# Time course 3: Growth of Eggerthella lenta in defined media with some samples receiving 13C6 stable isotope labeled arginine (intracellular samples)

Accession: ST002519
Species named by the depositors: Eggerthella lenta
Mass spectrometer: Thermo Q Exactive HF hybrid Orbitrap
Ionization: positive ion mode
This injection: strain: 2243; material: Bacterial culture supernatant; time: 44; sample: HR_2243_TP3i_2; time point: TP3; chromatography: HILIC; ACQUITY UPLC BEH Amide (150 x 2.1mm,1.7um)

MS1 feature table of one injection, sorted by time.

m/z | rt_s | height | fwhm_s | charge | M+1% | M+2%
178.0355 | 131 | 4.8e4 | 17 | - | - | -
341.2438 | 131 | 6.5e4 | 5 | - | - | -
72.9372 | 132 | 7.4e5 | 20 | - | - | -
141.9527 | 132 | 2.7e5 | 26 | - | - | -
286.2126 | 132 | 2.4e5 | 15 | - | - | -
144.9767 | 132 | 1.0e5 | 4 | - | - | -
210.1850 | 132 | 5.4e4 | 30 | - | - | -
275.2775 | 132 | 4.9e4 | 8 | - | - | -
183.0013 | 132 | 4.6e4 | 3 | - | - | -
438.3792 | 132 | 4.3e4 | 6 | - | - | -
214.1457 | 133 | 3.3e5 | 9 | - | - | -
196.1798 | 133 | 2.2e5 | 26 | - | - | -
214.0288 | 133 | 1.7e5 | 7 | - | - | -
208.1809 | 133 | 1.5e5 | 103 | - | - | -
218.1217 | 133 | 1.3e5 | 9 | - | - | -
215.1041 | 133 | 1.1e5 | 8 | - | - | -
338.3420 | 133 | 7.0e4 | 26 | - | - | -
99.0137 | 133 | 7.0e4 | 8 | - | - | -
208.1699 | 133 | 5.6e4 | 82 | - | - | -
464.7232 | 133 | 5.6e4 | 29 | - | - | -
209.9460 | 133 | 5.5e4 | 61 | - | - | -
348.3110 | 133 | 5.2e4 | 7 | - | - | -
97.9726 | 133 | 5.0e4 | 5 | - | - | -
237.2321 | 133 | 4.9e4 | 17 | - | - | -
196.1592 | 134 | 2.4e5 | 106 | - | - | -
196.1560 | 134 | 1.0e5 | 25 | - | - | -
331.9163 | 134 | 7.6e4 | 9 | - | - | -
260.1510 | 134 | 6.2e4 | 10 | - | - | -
432.2381 | 134 | 5.3e4 | 5 | - | - | -
153.1388 | 134 | 4.7e4 | 27 | - | - | -
161.9736 | 134 | 4.6e4 | 16 | - | - | -
246.2428 | 134 | 4.6e4 | 6 | - | - | -
126.1280 | 134 | 4.4e4 | 6 | - | - | -
214.1500 | 134 | 2.3e5 | 8 | - | - | -
124.0758 | 134 | 1.4e5 | 8 | - | - | -
154.1228 | 134 | 6.8e4 | 14 | - | - | -
177.9799 | 134 | 5.2e4 | 13 | - | - | -
206.0668 | 134 | 4.5e4 | 22 | - | - | -
182.9769 | 135 | 2.1e5 | 21 | - | - | -
316.3213 | 135 | 1.2e5 | 5 | - | - | -
141.9273 | 135 | 9.4e4 | 33 | - | - | -
140.9666 | 135 | 6.4e4 | 6 | - | - | -
97.9652 | 135 | 6.2e4 | 21 | - | - | -
218.1537 | 135 | 5.2e4 | 38 | - | - | -
159.1493 | 135 | 5.1e4 | 21 | - | - | -
152.1072 | 135 | 4.4e4 | 9 | - | - | -
196.1615 | 135 | 2.3e5 | 17 | - | - | -
146.0813 | 135 | 9.9e4 | 34 | - | - | -
214.0602 | 135 | 7.8e4 | 6 | - | - | -
345.0367 | 135 | 6.5e4 | 6 | - | - | -
431.8242 | 135 | 6.0e4 | 32 | - | - | -
248.8630 | 135 | 5.3e4 | 15 | - | - | -
146.0272 | 135 | 4.3e4 | 3 | - | - | -
337.1214 | 135 | 4.3e4 | 34 | - | - | -
196.1525 | 136 | 9.3e4 | 24 | - | - | -
277.8604 | 136 | 5.9e4 | 121 | - | - | -
355.8764 | 136 | 5.2e4 | 12 | - | - | -
302.2695 | 136 | 4.3e4 | 2 | - | - | -
309.8954 | 136 | 5.9e4 | 18 | - | - | -
187.9812 | 136 | 5.6e4 | 3 | - | - | -
200.0749 | 136 | 4.6e4 | 6 | - | - | -
99.0137 | 137 | 9.0e4 | 4 | - | - | -
214.1300 | 137 | 7.5e4 | 22 | - | - | -
141.9697 | 137 | 7.0e4 | 19 | - | - | -
141.9529 | 138 | 2.5e5 | 17 | - | - | -
144.9757 | 138 | 1.3e5 | 33 | - | - | -
158.0242 | 138 | 1.1e5 | 11 | - | - | -
289.2934 | 138 | 8.0e4 | 11 | - | - | -
140.9667 | 138 | 4.9e4 | 4 | - | - | -
187.1521 | 138 | 5.6e4 | 5 | - | - | -
228.2323 | 139 | 6.1e4 | 33 | - | - | -
214.0336 | 139 | 3.0e5 | 19 | - | - | -
430.3896 | 140 | 4.2e5 | 4 | 1 | 27 | -
198.1961 | 140 | 8.7e4 | 5 | - | - | -
100.0394 | 140 | 5.3e4 | 29 | - | - | -
113.0347 | 141 | 1.4e5 | 5 | - | - | -
313.3216 | 141 | 1.4e5 | 5 | - | - | -
299.3060 | 141 | 8.4e4 | 16 | - | - | -
196.2059 | 141 | 8.3e4 | 7 | - | - | -
330.8949 | 141 | 5.0e4 | 5 | - | - | -
458.8144 | 141 | 5.0e4 | 3 | - | - | -
378.9063 | 141 | 4.9e4 | 3 | - | - | -
183.0017 | 141 | 4.8e4 | 20 | - | - | -
353.9111 | 142 | 4.3e5 | 5 | 1 | 12 | -
312.8844 | 142 | 2.6e5 | 5 | - | - | -
214.9717 | 142 | 1.3e5 | 12 | - | - | -
213.2132 | 142 | 1.3e5 | 8 | - | - | -
405.8244 | 142 | 6.2e4 | 33 | - | - | -
73.0843 | 142 | 6.0e4 | 21 | - | - | -
358.3683 | 142 | 5.8e4 | 2 | - | - | -
351.9158 | 142 | 5.2e4 | 5 | - | - | -
432.8228 | 142 | 4.7e4 | 15 | - | - | -
152.0476 | 142 | 4.5e4 | 5 | - | - | -
190.0897 | 142 | 2.2e5 | 12 | - | - | -
96.9611 | 142 | 1.3e5 | 23 | - | - | -
214.0485 | 142 | 6.7e4 | 20 | - | - | -
416.3739 | 142 | 5.9e4 | 4 | - | - | -
214.2109 | 142 | 4.8e4 | 6 | - | - | -
183.0318 | 143 | 6.4e4 | 14 | - | - | -
438.3794 | 143 | 5.1e4 | 7 | - | - | -
72.9372 | 143 | 6.8e5 | 105 | - | - | -
198.1769 | 143 | 2.7e5 | 5 | - | - | -
182.1906 | 143 | 2.1e5 | 14 | - | - | -
214.9774 | 143 | 9.6e4 | 10 | - | - | -
197.1680 | 143 | 8.9e4 | 13 | - | - | -
400.8222 | 143 | 6.0e4 | 40 | - | - | -
214.1494 | 144 | 2.6e5 | 3 | - | - | -
316.2122 | 144 | 2.5e5 | 5 | - | - | -
103.0867 | 144 | 9.4e4 | 96 | - | - | -
204.1053 | 145 | 2.5e5 | 11 | - | - | -
196.1837 | 145 | 1.0e5 | 12 | - | - | -
182.9978 | 145 | 9.0e4 | 30 | - | - | -
99.0138 | 145 | 7.9e4 | 6 | - | - | -
99.9693 | 145 | 6.5e4 | 5 | - | - | -
140.9667 | 145 | 6.3e4 | 9 | - | - | -
476.3586 | 145 | 5.6e4 | 5 | - | - | -
90.5071 | 145 | 4.9e4 | 19 | - | - | -
138.0916 | 146 | 3.4e5 | 8 | - | - | -
214.0639 | 146 | 1.5e5 | 8 | - | - | -
196.2216 | 146 | 7.4e4 | 7 | - | - | -
214.0410 | 146 | 6.4e4 | 16 | - | - | -
155.1545 | 146 | 9.7e4 | 7 | - | - | -
267.0433 | 146 | 5.5e4 | 9 | - | - | -
181.0148 | 146 | 4.3e4 | 4 | - | - | -
388.3422 | 147 | 5.5e4 | 5 | - | - | -
214.0706 | 147 | 3.3e5 | 9 | - | - | -
270.3161 | 147 | 2.9e5 | 4 | - | - | -
141.9526 | 147 | 2.4e5 | 20 | - | - | -
196.1207 | 147 | 8.1e4 | 10 | - | - | -
167.0897 | 147 | 7.2e4 | 11 | - | - | -
330.3371 | 147 | 5.3e4 | 5 | - | - | -
74.0940 | 147 | 4.8e4 | 14 | - | - | -
106.0500 | 147 | 4.7e4 | 20 | - | - | -
434.8218 | 147 | 4.7e4 | 15 | - | - | -
131.1626 | 148 | 7.2e5 | 5 | - | - | -
215.1053 | 148 | 9.7e4 | 12 | - | - | -
379.2491 | 148 | 7.3e4 | 5 | - | - | -
233.1220 | 148 | 6.7e4 | 43 | - | - | -
214.1360 | 148 | 4.7e4 | 3 | - | - | -
159.1494 | 148 | 4.5e4 | 30 | - | - | -
136.1124 | 148 | 4.5e4 | 4 | - | - | -
272.2950 | 149 | 5.6e5 | 5 | 1 | 21 | -
99.0137 | 149 | 6.6e4 | 6 | - | - | -
394.3529 | 149 | 4.6e4 | 26 | - | - | -
285.2902 | 149 | 2.4e5 | 5 | - | - | -
304.9022 | 149 | 5.5e4 | 9 | - | - | -
407.8236 | 149 | 5.4e4 | 28 | - | - | -
77.9989 | 149 | 4.7e4 | 21 | - | - | -
271.2747 | 150 | 2.1e5 | 11 | - | - | -
77.0390 | 150 | 6.1e5 | 12 | - | - | -
198.1769 | 150 | 3.0e5 | 12 | - | - | -
316.3213 | 150 | 1.6e5 | 4 | - | - | -
184.9894 | 150 | 1.1e5 | 8 | - | - | -
184.2062 | 150 | 1.1e5 | 6 | - | - | -
182.9700 | 150 | 6.8e4 | 30 | - | - | -
219.0483 | 150 | 6.5e4 | 72 | - | - | -
366.7981 | 150 | 6.1e4 | 29 | - | - | -
228.2324 | 150 | 5.8e4 | 70 | - | - | -
313.1438 | 150 | 5.8e4 | 13 | - | - | -
99.9690 | 150 | 5.4e4 | 5 | - | - | -
98.0137 | 150 | 5.2e4 | 9 | - | - | -
299.1004 | 150 | 5.2e4 | 8 | - | - | -
140.9668 | 150 | 5.1e4 | 10 | - | - | -
200.0745 | 150 | 4.7e4 | 9 | - | - | -
374.3267 | 151 | 1.5e5 | 5 | 1 | 33 | -
144.9886 | 151 | 1.0e5 | 26 | - | - | -
141.9287 | 151 | 7.6e4 | 17 | - | - | -
182.9413 | 151 | 5.7e4 | 11 | - | - | -
198.1966 | 151 | 8.0e4 | 12 | - | - | -
399.2468 | 151 | 6.4e4 | 5 | - | - | -
214.0603 | 152 | 1.1e5 | 5 | - | - | -
182.9763 | 153 | 1.9e5 | 15 | - | - | -
197.1683 | 153 | 1.0e5 | 13 | - | - | -
302.2694 | 153 | 5.1e4 | 13 | - | - | -
99.0136 | 153 | 5.1e4 | 6 | - | - | -
331.9166 | 153 | 4.7e4 | 27 | - | - | -
212.1650 | 153 | 4.4e4 | 15 | - | - | -
218.0911 | 153 | 5.0e4 | 31 | - | - | -
214.0502 | 154 | 8.8e4 | 7 | - | - | -
246.2428 | 154 | 8.4e4 | 14 | - | - | -
214.1262 | 154 | 7.3e4 | 6 | - | - | -
99.9691 | 154 | 4.8e4 | 6 | - | - | -
214.1190 | 154 | 1.2e5 | 10 | - | - | -
214.0557 | 154 | 9.7e4 | 9 | - | - | -
126.0915 | 154 | 8.7e4 | 11 | - | - | -
228.2684 | 154 | 8.3e4 | 8 | - | - | -
197.1681 | 154 | 7.4e4 | 5 | - | - | -
214.2052 | 154 | 5.1e4 | 23 | - | - | -
401.2622 | 154 | 4.4e4 | 10 | - | - | -
196.1615 | 155 | 2.3e5 | 15 | - | - | -
183.9852 | 155 | 1.4e5 | 22 | - | - | -
164.0741 | 155 | 9.4e4 | 5 | - | - | -
194.1181 | 155 | 4.9e4 | 43 | - | - | -
421.2601 | 155 | 4.8e4 | 6 | - | - | -
184.5400 | 155 | 4.6e4 | 12 | - | - | -
233.1220 | 156 | 5.1e4 | 9 | - | - | -
169.9774 | 157 | 9.6e4 | 24 | - | - | -
215.1045 | 157 | 9.1e4 | 15 | - | - | -
385.3795 | 157 | 8.9e4 | 5 | - | - | -
212.1187 | 158 | 4.9e4 | 3 | - | - | -
213.2082 | 158 | 4.6e4 | 4 | - | - | -
184.9895 | 159 | 9.9e4 | 10 | - | - | -
214.0465 | 159 | 6.5e4 | 8 | - | - | -
336.3115 | 159 | 5.1e4 | 3 | - | - | -
99.9691 | 159 | 5.0e4 | 5 | - | - | -
348.3110 | 160 | 9.4e4 | 6 | - | - | -
214.1300 | 160 | 6.5e4 | 18 | - | - | -
301.2853 | 160 | 7.1e5 | 19 | 1 | 19 | -
141.9664 | 160 | 1.7e5 | 3 | - | - | -
214.1156 | 160 | 1.3e5 | 6 | - | - | -
214.0604 | 160 | 1.1e5 | 6 | - | - | -
198.1955 | 160 | 8.2e4 | 11 | - | - | -
196.1214 | 160 | 6.6e4 | 5 | - | - | -
214.1226 | 160 | 6.1e4 | 6 | - | - | -
141.9291 | 160 | 5.2e4 | 5 | - | - | -
248.8630 | 160 | 4.3e4 | 27 | - | - | -
214.1496 | 161 | 2.5e5 | 2 | - | - | -
152.1071 | 161 | 5.8e4 | 21 | - | - | -
213.9742 | 161 | 4.6e4 | 34 | - | - | -
160.9646 | 161 | 7.2e5 | 5 | - | - | -
178.9750 | 161 | 8.8e4 | 6 | - | - | -
116.9747 | 161 | 8.1e4 | 5 | - | - | -
294.9049 | 161 | 6.6e4 | 4 | - | - | -
327.3371 | 161 | 6.1e4 | 4 | - | - | -
201.9913 | 162 | 7.2e5 | 5 | 1 | 8 | -
438.8348 | 162 | 2.1e5 | 5 | - | - | -
214.1441 | 162 | 2.0e5 | 5 | - | - | -
214.0673 | 162 | 2.0e5 | 4 | - | - | -
333.9309 | 162 | 1.1e5 | 5 | - | - | -
335.9311 | 162 | 8.2e4 | 5 | - | - | -
440.8352 | 162 | 7.4e4 | 6 | - | - | -
194.9805 | 162 | 5.9e4 | 3 | - | - | -
99.0554 | 162 | 5.3e4 | 40 | - | - | -
141.9997 | 162 | 4.6e4 | 70 | - | - | -
144.0811 | 162 | 4.4e4 | 5 | - | - | -
410.8395 | 162 | 4.3e4 | 6 | - | - | -
191.9624 | 162 | 4.3e4 | 2 | - | - | -
198.1769 | 163 | 2.7e5 | 13 | - | - | -
292.9044 | 163 | 1.3e5 | 5 | - | - | -
99.0138 | 163 | 8.2e4 | 8 | - | - | -
99.9692 | 163 | 5.5e4 | 3 | - | - | -
538.7599 | 163 | 5.2e4 | 5 | - | - | -
155.9856 | 163 | 4.6e4 | 3 | - | - | -
119.0715 | 163 | 4.5e4 | 64 | - | - | -
337.1213 | 163 | 4.3e4 | 10 | - | - | -
197.1681 | 163 | 1.0e5 | 12 | - | - | -
214.0637 | 163 | 8.7e4 | 6 | - | - | -
140.9667 | 163 | 5.9e4 | 8 | - | - | -
200.2372 | 164 | 2.2e5 | 8 | - | - | -
182.1905 | 164 | 2.0e5 | 8 | - | - | -
274.2743 | 164 | 1.4e5 | 5 | - | - | -
96.9610 | 164 | 1.2e5 | 10 | - | - | -
116.1435 | 164 | 1.1e5 | 23 | - | - | -
196.1540 | 164 | 7.6e4 | 9 | - | - | -
196.1872 | 164 | 6.3e4 | 31 | - | - | -
84.0445 | 164 | 5.6e4 | 54 | - | - | -
357.3479 | 164 | 3.5e5 | 5 | 1 | 25 | -
215.1050 | 164 | 9.8e4 | 13 | - | - | -
198.1957 | 164 | 8.6e4 | 10 | - | - | -
157.1702 | 164 | 7.3e4 | 12 | - | - | -
438.3791 | 164 | 4.4e4 | 14 | - | - | -
77.0390 | 165 | 5.6e5 | 8 | - | - | -
217.0980 | 165 | 6.2e4 | 18 | - | - | -
214.0516 | 165 | 6.0e4 | 4 | - | - | -
141.9292 | 165 | 4.9e4 | 4 | - | - | -
302.2695 | 166 | 4.7e4 | 8 | - | - | -
118.0681 | 167 | 5.9e4 | 6 | - | - | -
141.9885 | 167 | 5.3e4 | 5 | - | - | -
298.1107 | 167 | 4.4e4 | 5 | - | - | -
140.9668 | 168 | 4.8e4 | 5 | - | - | -
182.1237 | 168 | 4.7e4 | 27 | - | - | -
228.0083 | 168 | 4.5e4 | 9 | - | - | -
146.9874 | 168 | 4.5e4 | 12 | - | - | -
176.0741 | 168 | 2.8e5 | 15 | - | - | -
214.0347 | 168 | 2.5e5 | 7 | - | - | -
230.2478 | 168 | 7.2e4 | 14 | - | - | -
141.9894 | 168 | 6.5e4 | 16 | - | - | -
61.0399 | 169 | 5.8e5 | 31 | - | - | -
299.3061 | 169 | 4.1e5 | 5 | 1 | 17 | -
182.9763 | 169 | 1.7e5 | 23 | - | - | -
131.1181 | 169 | 1.7e5 | 69 | - | - | -
196.2193 | 169 | 8.8e4 | 45 | - | - | -
141.9707 | 169 | 4.8e4 | 12 | - | - | -
176.1287 | 169 | 4.8e4 | 9 | - | - | -
77.0390 | 170 | 6.0e5 | 31 | - | - | -
146.1178 | 170 | 1.6e5 | 5 | - | - | -
214.2031 | 170 | 4.4e4 | 8 | - | - | -
184.9894 | 171 | 1.1e5 | 2 | - | - | -
140.9667 | 171 | 6.0e4 | 2 | - | - | -
218.1536 | 171 | 5.3e4 | 19 | - | - | -
177.9801 | 171 | 5.2e4 | 12 | - | - | -
464.7232 | 171 | 5.0e4 | 29 | - | - | -
214.1089 | 172 | 2.5e5 | 9 | - | - | -
214.0637 | 172 | 1.0e5 | 5 | - | - | -
183.0010 | 172 | 5.2e4 | 6 | - | - | -
97.9726 | 172 | 4.4e4 | 4 | - | - | -
198.1961 | 173 | 8.4e4 | 5 | - | - | -
343.2121 | 173 | 4.8e4 | 17 | - | - | -
99.0133 | 173 | 4.4e4 | 7 | - | - | -
215.1037 | 173 | 1.0e5 | 25 | - | - | -
217.0978 | 173 | 5.0e4 | 3 | - | - | -
115.9642 | 174 | 1.1e5 | 38 | - | - | -
214.0571 | 174 | 7.6e4 | 7 | - | - | -
214.0317 | 174 | 2.8e5 | 24 | - | - | -
218.2120 | 174 | 1.3e5 | 10 | - | - | -
136.1123 | 174 | 1.0e5 | 7 | - | - | -
96.9611 | 174 | 9.9e4 | 10 | - | - | -
214.1189 | 174 | 8.5e4 | 14 | - | - | -
193.1426 | 174 | 5.2e4 | 12 | - | - | -
87.0042 | 174 | 5.0e4 | 37 | - | - | -
272.9028 | 174 | 4.4e4 | 5 | - | - | -
198.1769 | 175 | 2.7e5 | 8 | - | - | -
196.1615 | 175 | 2.3e5 | 35 | - | - | -
197.1679 | 175 | 1.1e5 | 36 | - | - | -
214.0605 | 175 | 8.4e4 | 4 | - | - | -
214.0415 | 175 | 5.3e4 | 5 | - | - | -
214.2049 | 175 | 5.3e4 | 15 | - | - | -
112.1122 | 175 | 9.3e4 | 7 | - | - | -
198.1953 | 175 | 7.4e4 | 12 | - | - | -
435.8201 | 175 | 5.3e4 | 14 | - | - | -
180.1382 | 175 | 5.2e4 | 9 | - | - | -
140.9667 | 175 | 4.8e4 | 6 | - | - | -
164.1072 | 175 | 4.4e4 | 80 | - | - | -
214.1434 | 176 | 1.4e5 | 6 | - | - | -
214.1264 | 176 | 7.5e4 | 13 | - | - | -
141.9281 | 176 | 7.0e4 | 9 | - | - | -
217.0980 | 176 | 6.3e4 | 23 | - | - | -
246.2428 | 176 | 5.6e4 | 13 | - | - | -
214.1387 | 176 | 5.0e4 | 5 | - | - | -
110.5219 | 176 | 4.4e4 | 28 | - | - | -
196.1836 | 177 | 1.0e5 | 19 | - | - | -
214.1192 | 177 | 9.9e4 | 14 | - | - | -
214.9771 | 177 | 8.2e4 | 9 | - | - | -
182.9990 | 177 | 7.8e4 | 20 | - | - | -
210.1849 | 177 | 5.0e4 | 18 | - | - | -
449.8145 | 177 | 4.6e4 | 83 | - | - | -
198.1768 | 178 | 2.5e5 | 2 | - | - | -
214.1340 | 178 | 5.8e4 | 12 | - | - | -
214.9721 | 178 | 1.3e5 | 9 | - | - | -
144.9890 | 178 | 9.1e4 | 47 | - | - | -
214.0500 | 178 | 6.5e4 | 2 | - | - | -
214.1487 | 179 | 2.8e5 | 6 | - | - | -
141.9668 | 179 | 1.6e5 | 8 | - | - | -
142.1228 | 179 | 1.3e5 | 130 | - | - | -
196.2212 | 179 | 8.2e4 | 19 | - | - | -
197.1687 | 179 | 7.9e4 | 12 | - | - | -
141.9904 | 179 | 6.9e4 | 12 | - | - | -
206.0669 | 179 | 4.6e4 | 40 | - | - | -
184.9895 | 180 | 8.2e4 | 6 | - | - | -
271.2747 | 180 | 5.1e5 | 6 | 1 | 17 | -
214.0347 | 181 | 2.4e5 | 11 | - | - | -
200.1917 | 182 | 1.1e5 | 87 | - | - | -
145.0973 | 182 | 4.8e4 | 58 | - | - | -
214.1803 | 182 | 4.6e4 | 10 | - | - | -
182.9759 | 182 | 2.0e5 | 35 | - | - | -
214.1156 | 182 | 1.4e5 | 12 | - | - | -
146.1178 | 182 | 9.8e4 | 4 | - | - | -
121.9663 | 183 | 4.7e5 | 66 | - | - | -
198.1769 | 183 | 2.7e5 | 21 | - | - | -
182.9777 | 183 | 1.7e5 | 15 | - | - | -
141.9534 | 183 | 1.7e5 | 4 | - | - | -
112.9559 | 183 | 1.7e5 | 28 | - | - | -
141.9278 | 183 | 6.3e4 | 7 | - | - | -
228.0083 | 183 | 4.8e4 | 5 | - | - | -
214.1384 | 183 | 4.8e4 | 6 | - | - | -
144.9770 | 183 | 6.3e4 | 10 | - | - | -
599.3908 | 183 | 4.9e4 | 4 | - | - | -
237.2323 | 184 | 5.1e4 | 40 | - | - | -
318.2641 | 185 | 5.8e4 | 20 | - | - | -
140.0974 | 185 | 5.2e4 | 10 | - | - | -
300.1991 | 185 | 1.7e5 | 6 | 2 | 42 | -
214.0282 | 185 | 1.5e5 | 5 | - | - | -
214.0602 | 185 | 1.0e5 | 16 | - | - | -
233.1219 | 185 | 5.6e4 | 34 | - | - | -
218.1537 | 185 | 5.4e4 | 41 | - | - | -
394.3527 | 185 | 4.8e4 | 20 | - | - | -
193.1698 | 185 | 4.8e4 | 29 | - | - | -
215.1051 | 186 | 1.0e5 | 24 | - | - | -
218.0911 | 186 | 4.7e4 | 10 | - | - | -
110.5219 | 186 | 4.4e4 | 26 | - | - | -
72.0809 | 187 | 7.4e5 | 3 | - | - | -
198.1959 | 187 | 9.2e4 | 16 | - | - | -
99.0137 | 187 | 5.5e4 | 4 | - | - | -
272.1857 | 187 | 5.1e4 | 6 | - | - | -
431.8241 | 187 | 4.5e4 | 26 | - | - | -
183.9850 | 187 | 1.2e5 | 6 | - | - | -
196.1835 | 187 | 9.5e4 | 9 | - | - | -
182.9977 | 187 | 6.9e4 | 11 | - | - | -
138.0996 | 187 | 5.7e4 | 5 | - | - | -
138.0813 | 187 | 4.8e4 | 5 | - | - | -
214.0706 | 188 | 2.9e5 | 12 | - | - | -
196.1526 | 188 | 8.3e4 | 10 | - | - | -
214.1122 | 188 | 1.9e5 | 7 | - | - | -
100.0776 | 188 | 4.5e4 | 9 | - | - | -
146.0966 | 189 | 4.3e4 | 27 | - | - | -
126.1279 | 189 | 4.6e4 | 27 | - | - | -
240.2328 | 190 | 1.1e5 | 5 | - | - | -
214.1234 | 190 | 8.6e4 | 16 | - | - | -
83.0604 | 191 | 1.3e5 | 17 | - | - | -
138.0847 | 191 | 1.1e5 | 11 | - | - | -
